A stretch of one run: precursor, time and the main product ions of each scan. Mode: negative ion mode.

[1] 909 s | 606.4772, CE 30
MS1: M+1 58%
61.9874 (100), 74.0477 (76), 145.0634 (81), 162.1533 (69), 192.9997 (84), 210.2631 (98), 247.1245 (72), 475.2915 (76), 570.3212 (83), 585.4769 (73), 596.2036 (86)

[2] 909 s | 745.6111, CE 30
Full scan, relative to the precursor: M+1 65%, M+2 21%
59.0830 (67), 61.9872 (76), 66.9597 (63), 66.9617 (61), 84.9514 (59), 115.9195 (79), 143.9830 (71), 189.8364 (67), 191.0591 (66), 191.9621 (64), 219.0334 (69), 234.0573 (80), 311.3622 (75), 350.7172 (80), 365.9251 (75), 626.5316 (67), 667.0276 (70), 699.6044 (100)

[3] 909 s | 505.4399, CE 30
63.9919 (92), 142.0164 (83), 297.1789 (100), 447.7115 (89)

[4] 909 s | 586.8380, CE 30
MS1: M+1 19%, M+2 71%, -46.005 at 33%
61.0768 (74), 77.9149 (79), 103.8948 (87), 114.1036 (76), 132.0323 (84), 162.1671 (97), 254.2127 (94), 255.7656 (94), 295.7598 (88), 328.9104 (100), 364.3858 (94), 405.3238 (93)

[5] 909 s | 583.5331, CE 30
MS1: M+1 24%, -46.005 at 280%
82.8699 (12), 84.9426 (11), 93.0166 (61), 95.9694 (11), 97.1121 (11), 104.0735 (15), 110.9902 (12), 111.8938 (14), 228.8460 (12), 265.3061 (13), 280.6935 (11), 465.9757 (12), 522.6757 (14), 580.6243 (13), 583.5295 (100)

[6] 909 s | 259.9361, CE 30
55.3932 (5), 61.1341 (7), 61.8101 (5), 71.4294 (5), 89.3999 (5), 90.4767 (5), 94.8736 (5), 113.3235 (6), 123.4876 (5), 125.3854 (6), 143.7733 (5), 214.5750 (26), 259.9361 (100)

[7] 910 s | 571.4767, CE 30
91.0212 (100), 266.2942 (75), 370.7845 (94), 549.5101 (79)

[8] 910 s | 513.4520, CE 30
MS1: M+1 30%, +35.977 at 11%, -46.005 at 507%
56.0415 (14), 91.0209 (25), 93.0166 (52), 107.0954 (15), 164.9932 (16), 193.1712 (16), 241.1207 (18), 356.1516 (19), 397.0119 (21), 421.4075 (20), 513.4501 (100)

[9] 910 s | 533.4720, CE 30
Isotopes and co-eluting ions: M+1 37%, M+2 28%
61.9872 (25), 77.9991 (13), 100.0952 (15), 133.9008 (15), 163.8455 (14), 206.9521 (16), 212.7825 (100), 219.9426 (13), 255.7923 (16), 307.3668 (16), 335.9074 (16), 383.9381 (15), 404.8343 (16)

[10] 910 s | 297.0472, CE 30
53.0034 (17), 73.9930 (15), 103.0943 (16), 139.1393 (18), 221.2200 (17), 232.9245 (28), 264.9849 (22), 281.0171 (16), 297.0475 (100)

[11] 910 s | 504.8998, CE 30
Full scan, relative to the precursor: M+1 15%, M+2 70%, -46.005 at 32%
128.0739 (94), 143.8205 (79), 192.1974 (100), 253.2876 (84), 267.2514 (80), 376.8769 (84)

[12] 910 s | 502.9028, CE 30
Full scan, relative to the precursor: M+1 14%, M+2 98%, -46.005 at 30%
58.0705 (70), 162.8071 (74), 368.7127 (74), 375.9099 (85), 391.8166 (74), 439.3036 (100), 452.0410 (74), 480.4213 (87)

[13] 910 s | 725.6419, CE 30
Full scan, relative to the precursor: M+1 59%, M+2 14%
51.0697 (13), 163.8127 (17), 210.8717 (100), 210.8845 (97), 246.2148 (17), 309.8839 (20), 312.9084 (16), 451.3499 (17)

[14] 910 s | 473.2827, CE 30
75.9028 (4), 88.0376 (4), 151.9907 (4), 160.1940 (4), 208.0894 (5), 210.8605 (6), 273.9120 (5), 420.0372 (6), 473.2826 (100)

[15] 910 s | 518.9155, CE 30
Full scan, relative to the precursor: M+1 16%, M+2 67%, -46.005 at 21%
80.0998 (75), 87.0398 (100), 223.8232 (78), 274.2682 (83), 476.5295 (83), 486.2808 (83)

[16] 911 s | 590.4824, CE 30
58.0716 (45), 61.9873 (100), 67.0165 (43), 69.9504 (45), 77.8987 (43), 162.1780 (59), 565.5304 (56)

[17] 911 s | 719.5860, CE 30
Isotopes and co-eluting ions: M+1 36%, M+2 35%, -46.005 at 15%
61.9873 (100), 89.0862 (53), 98.9244 (56), 116.9923 (56), 121.1025 (59), 352.1802 (58), 444.0701 (70), 693.6686 (64)

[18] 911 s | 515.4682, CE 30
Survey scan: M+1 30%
57.8977 (10), 58.9350 (7), 204.1341 (7), 210.8026 (17), 210.8124 (100), 210.8260 (17), 223.8331 (7), 284.1145 (9), 399.4369 (9), 437.0301 (8)

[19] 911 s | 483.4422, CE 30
59.0129 (18), 75.0075 (9), 85.0285 (8), 162.1928 (9), 204.9751 (9), 381.4471 (9), 453.4585 (10), 467.3928 (16), 483.4411 (100)

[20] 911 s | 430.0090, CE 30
97.1319 (11), 100.9664 (8), 128.0092 (100), 312.1942 (10), 367.1631 (10)

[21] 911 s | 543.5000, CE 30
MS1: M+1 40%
122.0019 (15), 210.9949 (100), 211.0077 (66), 431.7526 (15), 503.7130 (13)

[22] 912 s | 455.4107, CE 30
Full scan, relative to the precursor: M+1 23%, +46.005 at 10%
61.9873 (11), 71.8853 (7), 73.0536 (7), 75.0693 (8), 142.9391 (7), 455.4095 (100)

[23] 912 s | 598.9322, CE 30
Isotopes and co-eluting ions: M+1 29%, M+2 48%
59.0520 (81), 115.9195 (90), 162.1789 (98), 262.1174 (100), 380.2094 (84), 403.6913 (83), 440.4980 (88), 561.2512 (94), 572.0236 (90)

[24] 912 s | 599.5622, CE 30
94.1137 (12), 104.9136 (12), 211.2506 (31), 211.2627 (100), 324.9623 (14), 325.9896 (14), 347.9085 (13), 416.2331 (13), 497.2324 (14), 513.1515 (16), 542.2110 (15)

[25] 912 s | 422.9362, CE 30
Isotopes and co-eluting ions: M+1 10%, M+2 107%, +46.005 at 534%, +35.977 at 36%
86.9278 (94), 131.9892 (93), 153.1488 (100), 162.1268 (91), 233.9393 (96)

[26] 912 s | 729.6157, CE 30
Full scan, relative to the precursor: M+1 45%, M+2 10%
59.0355 (95), 74.9365 (76), 88.9465 (93), 112.9845 (100), 145.0414 (88), 162.1729 (85), 166.9988 (92), 469.9033 (77), 478.9833 (90)

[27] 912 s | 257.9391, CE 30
58.9159 (1), 89.1201 (2), 128.0092 (26), 145.9407 (2), 171.9558 (4), 241.1473 (2), 257.9389 (100)

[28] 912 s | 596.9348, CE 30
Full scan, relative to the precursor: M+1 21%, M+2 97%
91.0210 (37), 105.8445 (25), 107.3894 (23), 109.5216 (23), 157.7340 (28), 207.4348 (26), 210.2951 (35), 212.4255 (28), 214.5675 (50), 214.5795 (100), 302.5991 (45)

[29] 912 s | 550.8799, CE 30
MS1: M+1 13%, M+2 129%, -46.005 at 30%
54.9382 (64), 59.0127 (100), 79.0723 (76), 134.1130 (62), 191.9884 (73), 195.0559 (69), 227.8861 (67), 242.2966 (74), 441.4927 (73)

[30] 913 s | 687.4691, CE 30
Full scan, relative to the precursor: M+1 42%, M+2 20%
50.0391 (62), 73.0394 (57), 99.0777 (55), 112.9846 (100), 115.9197 (77), 158.9744 (99), 175.8875 (57), 180.9114 (69), 580.9431 (79)

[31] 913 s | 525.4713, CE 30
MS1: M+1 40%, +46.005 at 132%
57.9007 (11), 74.9897 (15), 77.0188 (11), 91.0210 (66), 93.0003 (14), 255.0373 (10), 298.1385 (10), 407.9756 (11), 509.4395 (100)

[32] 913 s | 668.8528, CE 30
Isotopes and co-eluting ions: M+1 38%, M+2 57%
57.9808 (30), 65.9972 (34), 100.9326 (60), 106.9240 (31), 111.8623 (31), 115.9195 (100), 138.8830 (30), 158.9744 (72), 181.9743 (32), 203.9446 (33), 299.3314 (38), 349.9941 (30), 359.3589 (33), 381.2271 (46), 456.1487 (33), 495.1575 (31)

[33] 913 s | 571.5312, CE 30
97.0200 (90), 177.1351 (93), 184.9950 (90), 237.8484 (83), 326.2083 (92), 395.1385 (86), 464.5478 (95), 530.9716 (100)

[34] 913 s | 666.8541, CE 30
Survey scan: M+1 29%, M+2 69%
100.9325 (59), 115.9196 (100), 158.9744 (76), 210.2518 (29), 315.1188 (28), 387.6863 (28), 389.1154 (28), 393.1351 (27), 500.1010 (30)

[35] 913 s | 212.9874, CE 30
65.0748 (3), 69.8863 (3), 112.9843 (6), 118.9232 (50), 128.0092 (100), 132.0071 (4), 166.9934 (5), 168.9889 (36)

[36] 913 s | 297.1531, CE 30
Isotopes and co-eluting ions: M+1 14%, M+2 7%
115.9192 (1), 149.0086 (1), 160.9756 (1), 162.1570 (1), 181.1270 (1), 193.8822 (1), 204.2370 (1), 211.0019 (2), 211.0138 (14), 265.8983 (1), 281.0166 (2), 297.1529 (100)

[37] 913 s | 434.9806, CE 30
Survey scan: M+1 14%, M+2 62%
55.8986 (83), 63.0138 (74), 63.0261 (74), 69.8880 (88), 83.8715 (85), 103.8777 (79), 162.1561 (98), 190.9691 (89), 195.2033 (85), 293.0000 (98), 304.7839 (100)

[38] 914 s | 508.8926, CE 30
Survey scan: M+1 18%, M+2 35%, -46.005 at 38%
50.9731 (10), 51.8936 (9), 54.9331 (10), 59.0127 (100), 123.8337 (9), 162.1554 (10), 202.9724 (9), 203.9101 (8), 239.9177 (9), 353.8406 (12), 479.4837 (33)

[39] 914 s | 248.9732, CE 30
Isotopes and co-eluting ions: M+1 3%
112.9846 (2), 248.9731 (100)

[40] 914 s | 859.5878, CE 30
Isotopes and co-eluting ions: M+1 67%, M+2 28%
97.9760 (7), 100.9325 (69), 115.9197 (100), 158.9747 (71), 275.1308 (6), 277.9583 (7), 279.2331 (9), 305.9294 (7), 311.2952 (6), 520.2773 (6), 592.3488 (7)

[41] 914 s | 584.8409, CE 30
69.0046 (54), 93.0166 (74), 98.8939 (57), 100.9323 (57), 115.9196 (100), 149.9859 (52), 158.9745 (93), 183.0567 (59), 200.1486 (62), 266.7949 (65), 331.0032 (62), 339.1024 (57), 411.1287 (62)

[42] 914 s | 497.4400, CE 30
53.0051 (10), 59.0127 (18), 61.9499 (12), 91.0210 (42), 98.8897 (12), 270.8906 (13), 415.8484 (12), 481.4084 (100)

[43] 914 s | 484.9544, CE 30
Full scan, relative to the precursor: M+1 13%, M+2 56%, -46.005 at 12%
93.0167 (29), 98.9588 (10), 153.9895 (12), 210.8084 (36), 210.8208 (100), 331.9631 (11), 391.8739 (12), 424.0638 (10), 465.4137 (11), 481.1477 (11)

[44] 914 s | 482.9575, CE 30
59.0128 (53), 75.0079 (13), 212.1398 (19), 212.1518 (100), 223.9588 (15), 224.9203 (15), 264.2655 (13), 267.2527 (13), 277.1551 (13), 335.1318 (13), 359.3108 (13), 413.0506 (12), 436.1500 (14), 452.4556 (33), 467.3940 (17), 474.0883 (13)

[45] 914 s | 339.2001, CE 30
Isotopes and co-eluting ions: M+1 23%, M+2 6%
94.8931 (3), 274.1780 (3), 339.1999 (100)

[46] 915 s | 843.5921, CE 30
78.9580 (14), 81.0046 (10), 94.0750 (13), 100.9325 (81), 115.9197 (100), 120.1194 (9), 158.9747 (90), 168.0426 (31), 171.0423 (11), 246.7370 (11), 257.9700 (12), 300.7377 (12), 354.3153 (11), 464.3134 (12), 472.6953 (11), 518.7957 (10)

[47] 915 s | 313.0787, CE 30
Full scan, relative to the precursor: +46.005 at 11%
57.0813 (5), 73.0991 (5), 74.9897 (9), 91.0210 (100), 179.1590 (6), 210.9732 (64), 297.0461 (7)

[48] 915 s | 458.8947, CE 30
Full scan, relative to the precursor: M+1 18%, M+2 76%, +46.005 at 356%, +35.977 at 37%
51.0390 (90), 71.9584 (92), 112.9847 (100), 202.0231 (87)

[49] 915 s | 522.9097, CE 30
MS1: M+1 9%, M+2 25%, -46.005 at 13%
59.0128 (100), 199.9409 (22), 316.7222 (27), 479.4833 (42)

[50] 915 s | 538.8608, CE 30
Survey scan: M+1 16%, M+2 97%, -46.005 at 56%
59.0128 (100), 80.9046 (23), 83.0899 (24), 106.9113 (26), 162.1593 (28), 207.9452 (26), 215.8627 (27), 236.2315 (27), 318.1318 (26), 321.0585 (27), 339.8873 (24), 350.8183 (24), 387.4750 (27), 444.8788 (25), 508.5189 (58), 523.3899 (29), 536.5648 (26)

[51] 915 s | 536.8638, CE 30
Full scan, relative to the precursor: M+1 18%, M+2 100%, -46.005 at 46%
59.0127 (19), 61.9893 (6), 142.0173 (7), 210.2539 (100), 258.7664 (6), 279.3030 (7), 300.9382 (6), 324.6847 (6), 328.2081 (8), 333.7902 (7), 481.8643 (8)

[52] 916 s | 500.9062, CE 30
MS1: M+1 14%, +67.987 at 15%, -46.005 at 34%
83.9703 (6), 93.0165 (16), 180.8916 (5), 198.8032 (8), 210.2604 (100), 225.1496 (5), 225.2639 (5), 313.9579 (7), 420.1766 (7)

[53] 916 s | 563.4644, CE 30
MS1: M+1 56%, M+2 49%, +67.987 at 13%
53.9927 (7), 67.0194 (9), 115.9129 (8), 210.8244 (16), 210.8345 (100), 221.9574 (8), 367.8549 (8), 521.2339 (8)

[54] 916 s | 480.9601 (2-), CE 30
83.1958 (7), 93.6027 (7), 149.5124 (7), 149.7734 (8), 210.3171 (37), 210.3297 (71), 257.2232 (7), 302.6045 (25), 344.8782 (10), 345.4851 (8), 409.3118 (20), 437.4385 (11), 451.4521 (100), 521.5768 (8), 650.7258 (8), 660.2338 (7), 925.0753 (8), 947.5952 (8)

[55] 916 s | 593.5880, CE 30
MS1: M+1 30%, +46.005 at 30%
55.0205 (29), 59.0127 (85), 89.0267 (34), 181.1728 (33), 216.9429 (37), 354.7520 (32), 513.9611 (36), 593.5865 (100)

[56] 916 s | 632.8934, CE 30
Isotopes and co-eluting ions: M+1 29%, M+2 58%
65.0228 (66), 115.9194 (100), 122.9200 (72), 158.9752 (92), 364.1902 (70), 417.3980 (70), 463.0102 (72)

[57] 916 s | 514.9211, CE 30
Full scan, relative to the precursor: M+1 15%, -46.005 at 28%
96.1170 (9), 124.0109 (10), 140.1009 (11), 172.0104 (11), 210.2185 (40), 210.2267 (79), 210.2394 (100)

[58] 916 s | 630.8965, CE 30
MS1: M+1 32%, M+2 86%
57.0540 (12), 57.8150 (13), 70.8476 (13), 137.3019 (13), 143.4088 (14), 146.6666 (16), 148.6433 (13), 200.6911 (14), 210.4468 (95), 210.4598 (100), 302.6017 (56), 381.2719 (17), 566.5107 (15)

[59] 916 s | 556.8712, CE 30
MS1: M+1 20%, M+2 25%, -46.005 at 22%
56.8910 (39), 93.0166 (100), 216.1435 (37), 276.1320 (41), 339.8083 (40)

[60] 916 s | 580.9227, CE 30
71.9299 (77), 91.0210 (99), 288.7677 (77), 316.2729 (91), 339.0656 (70), 374.7744 (72), 381.2592 (100), 448.3895 (77)

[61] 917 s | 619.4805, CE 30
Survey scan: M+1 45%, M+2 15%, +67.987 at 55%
66.7256 (24), 71.2923 (28), 102.7589 (26), 103.6459 (22), 130.5955 (28), 131.5564 (25), 150.9884 (33), 170.3910 (24), 302.5876 (57), 302.6086 (100), 472.1316 (28)

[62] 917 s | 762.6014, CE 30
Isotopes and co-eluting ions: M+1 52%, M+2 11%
61.9872 (100), 69.0687 (4), 87.9696 (4), 162.1836 (5), 205.2217 (4), 226.2151 (4), 259.1827 (4), 351.7837 (4), 412.8389 (4), 422.7401 (4), 430.8952 (4), 479.5587 (4), 525.3939 (4)

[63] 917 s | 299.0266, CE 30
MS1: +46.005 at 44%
55.0108 (7), 94.9073 (7), 282.9951 (60), 296.1180 (8), 299.0263 (100)

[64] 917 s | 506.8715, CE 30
53.0444 (75), 53.9079 (82), 64.0920 (75), 68.9047 (70), 127.8323 (84), 174.9667 (70), 200.7722 (67), 390.0523 (64), 439.4151 (100), 498.5773 (82)

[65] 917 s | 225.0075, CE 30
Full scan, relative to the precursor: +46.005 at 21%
124.0143 (4), 208.9761 (15), 225.0074 (100)

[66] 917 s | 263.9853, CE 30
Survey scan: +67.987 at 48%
94.0261 (4), 128.0092 (100), 183.9964 (4), 195.9848 (4), 195.9972 (5), 210.2534 (54), 210.2662 (10)

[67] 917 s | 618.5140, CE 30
60.0815 (54), 60.0888 (54), 115.9198 (63), 126.1114 (57), 138.9005 (57), 139.8310 (61), 145.1437 (59), 185.8296 (56), 210.2389 (100), 210.2688 (62), 303.8619 (71), 398.8961 (55), 505.4356 (59), 534.8083 (57), 572.1696 (60)

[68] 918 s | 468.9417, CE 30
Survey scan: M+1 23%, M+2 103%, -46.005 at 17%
51.9376 (48), 52.0663 (52), 59.0129 (100), 159.1596 (54), 232.0645 (51), 272.2163 (43), 299.0268 (50), 383.6960 (49), 424.4238 (58)

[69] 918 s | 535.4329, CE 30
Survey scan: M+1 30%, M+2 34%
61.9872 (10), 97.0234 (9), 210.8041 (100), 251.1174 (7), 377.1533 (8), 452.6762 (7), 467.4450 (10)

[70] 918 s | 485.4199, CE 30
51.0570 (11), 61.9872 (23), 93.0167 (43), 260.9268 (12), 301.9514 (12), 323.7006 (12), 355.0296 (12), 369.9286 (11), 453.1289 (14), 485.4193 (100)

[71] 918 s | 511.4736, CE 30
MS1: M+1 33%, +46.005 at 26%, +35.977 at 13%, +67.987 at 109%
55.9887 (9), 56.0651 (10), 91.0209 (19), 93.9210 (12), 202.0245 (11), 232.0558 (11), 364.7578 (10), 399.7850 (12), 495.4249 (25), 511.4736 (100)

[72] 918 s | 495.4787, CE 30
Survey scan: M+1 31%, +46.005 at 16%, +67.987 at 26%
59.0127 (100), 83.0646 (5), 87.0441 (12), 109.9763 (6), 122.9615 (6), 149.8116 (5), 199.7805 (6), 202.1985 (5), 293.2372 (5), 323.1154 (5), 357.3589 (6), 402.4955 (6), 415.0686 (7), 449.4725 (11), 451.4514 (40), 465.4682 (55), 495.4781 (95)

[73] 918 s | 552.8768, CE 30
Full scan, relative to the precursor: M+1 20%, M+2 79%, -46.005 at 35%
54.8926 (12), 59.0127 (22), 91.0210 (26), 92.0693 (13), 117.0207 (14), 210.9143 (100), 210.9271 (54), 275.0057 (12), 475.4088 (13)

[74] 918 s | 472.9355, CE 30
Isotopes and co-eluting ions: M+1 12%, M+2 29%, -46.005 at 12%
137.9564 (84), 175.0029 (84), 201.2271 (100), 365.1019 (94)

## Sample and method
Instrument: Thermo Q Exactive HF-X Orbitrap
Run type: pooled QC
Method: reversed phase C30, polarity switching
Run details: sec fraction: QC Pool; chromatography: Reversed phase; Thermo Accucore C30 (150 x 2.1 mm, 2.6 µm); sample source: Plasma VLDL Fraction
Study: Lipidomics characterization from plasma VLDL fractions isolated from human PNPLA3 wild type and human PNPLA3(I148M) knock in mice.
